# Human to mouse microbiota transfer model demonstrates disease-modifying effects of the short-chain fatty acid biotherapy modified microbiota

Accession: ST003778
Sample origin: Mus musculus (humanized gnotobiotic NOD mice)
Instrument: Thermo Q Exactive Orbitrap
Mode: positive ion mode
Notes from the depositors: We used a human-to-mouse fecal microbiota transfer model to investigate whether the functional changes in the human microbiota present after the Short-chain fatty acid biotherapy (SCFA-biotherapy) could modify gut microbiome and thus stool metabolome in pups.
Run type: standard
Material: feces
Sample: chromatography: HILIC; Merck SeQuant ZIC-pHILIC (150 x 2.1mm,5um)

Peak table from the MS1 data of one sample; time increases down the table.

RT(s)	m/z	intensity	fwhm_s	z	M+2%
409	139.0545	8.7e4	9	-	-
409	218.1111	7.7e4	11	-	-
409	389.2557	7.6e4	13	-	-
409	214.1807	7.5e4	10	-	-
410	117.0913	4.0e5	10	-	-
410	294.2081	1.8e5	7	-	-
410	310.1288	1.3e5	9	-	-
410	178.1232	9.5e4	31	-	-
410	213.9315	9.2e4	7	-	-
410	214.9890	8.8e4	17	-	-
410	112.0760	8.2e4	9	-	-
411	224.0771	3.6e5	8	-	-
411	159.1130	3.2e5	10	-	-
411	161.0271	2.8e5	6	-	-
411	291.0073	2.7e5	8	-	-
411	146.0605	2.0e5	9	-	-
411	256.1023	1.7e5	7	-	-
411	275.0293	1.6e5	7	-	-
411	174.9717	1.4e5	13	-	-
411	142.0115	1.1e5	8	-	-
411	131.0817	9.5e4	12	-	-
412	99.0806	1.9e5	9	-	-
412	229.0323	1.1e5	6	-	-
412	102.9991	1.1e5	9	-	-
412	527.8807	7.4e4	8	-	-
412	197.0158	1.7e5	12	-	-
412	215.1758	1.3e5	44	-	-
413	348.7741	2.3e5	28	-	-
413	392.2876	1.4e5	44	-	-
413	292.8766	1.3e5	17	-	-
413	230.1391	1.2e5	11	-	-
413	215.0774	9.2e4	31	-	-
414	204.1236	1.2e5	14	-	-
415	100.1122	2.4e5	60	-	-
415	183.1021	1.5e5	39	-	-
415	340.2044	1.5e5	8	-	-
415	270.1201	9.6e4	12	-	-
415	276.1823	9.4e4	8	-	-
416	176.0058	3.6e5	8	-	-
416	134.9790	3.5e5	16	-	-
416	277.7312	1.2e5	53	-	-
416	102.1279	1.2e5	11	-	-
416	220.1700	1.1e5	13	-	-
417	274.9360	1.1e5	30	-	-
418	548.8664	1.6e5	24	-	-
418	208.0834	1.1e5	16	-	-
418	355.2229	9.9e4	7	-	-
418	332.8696	8.9e4	8	-	-
418	211.0956	8.4e4	13	-	-
419	129.0524	1.9e5	6	-	-
419	184.1450	1.9e5	16	-	-
419	167.0899	1.1e5	10	-	-
419	232.1699	1.0e5	21	-	-
419	216.1600	7.8e4	8	-	-
420	89.0598	2.7e5	9	-	-
420	304.3004	2.2e5	31	-	-
420	179.1049	1.9e5	13	-	-
420	421.1739	1.2e5	17	-	-
420	146.9258	1.2e5	42	-	-
420	96.9575	1.1e5	13	-	-
420	356.8565	9.3e4	6	-	-
420	389.8130	7.4e4	8	-	-
421	290.8848	1.9e5	16	-	-
421	360.1815	1.6e5	70	-	-
421	154.0867	1.4e5	22	-	-
421	246.1340	1.4e5	63	-	-
421	105.9539	1.3e5	14	-	-
421	158.0970	1.2e5	7	-	-
421	210.1121	1.1e5	10	-	-
421	148.0973	9.8e4	18	-	-
421	338.3423	9.1e4	9	-	-
421	187.0973	8.1e4	4	-	-
422	142.1231	1.7e5	22	-	-
422	362.0228	1.3e5	22	-	-
422	340.0426	1.1e5	13	-	-
423	131.1183	3.8e5	14	-	-
423	153.0045	2.9e5	6	-	-
423	131.1626	1.7e5	10	-	-
423	358.9186	1.6e5	12	-	-
425	177.1282	2.2e5	10	-	-
425	165.0551	1.7e5	10	-	-
425	220.1337	1.7e5	12	-	-
425	446.8470	1.4e5	11	-	-
425	244.1908	1.3e5	9	-	-
425	111.0441	1.2e5	12	-	-
425	132.9648	1.1e5	9	-	-
426	154.0978	3.1e5	16	-	-
426	114.0663	1.3e5	16	-	-
427	340.1916	2.1e5	10	-	-
427	342.2656	1.9e5	17	-	-
427	105.0335	1.9e5	10	-	-
427	234.1855	1.8e5	24	-	-
428	343.3063	3.3e5	20	-	-
428	195.1019	1.7e5	23	-	-
429	100.1122	3.1e5	36	-	-
429	365.2072	2.6e5	11	-	-
429	144.0658	1.8e5	21	-	-
429	158.1178	1.5e5	15	-	-
429	95.0605	2.6e5	30	-	-
429	374.8581	1.6e5	23	-	-
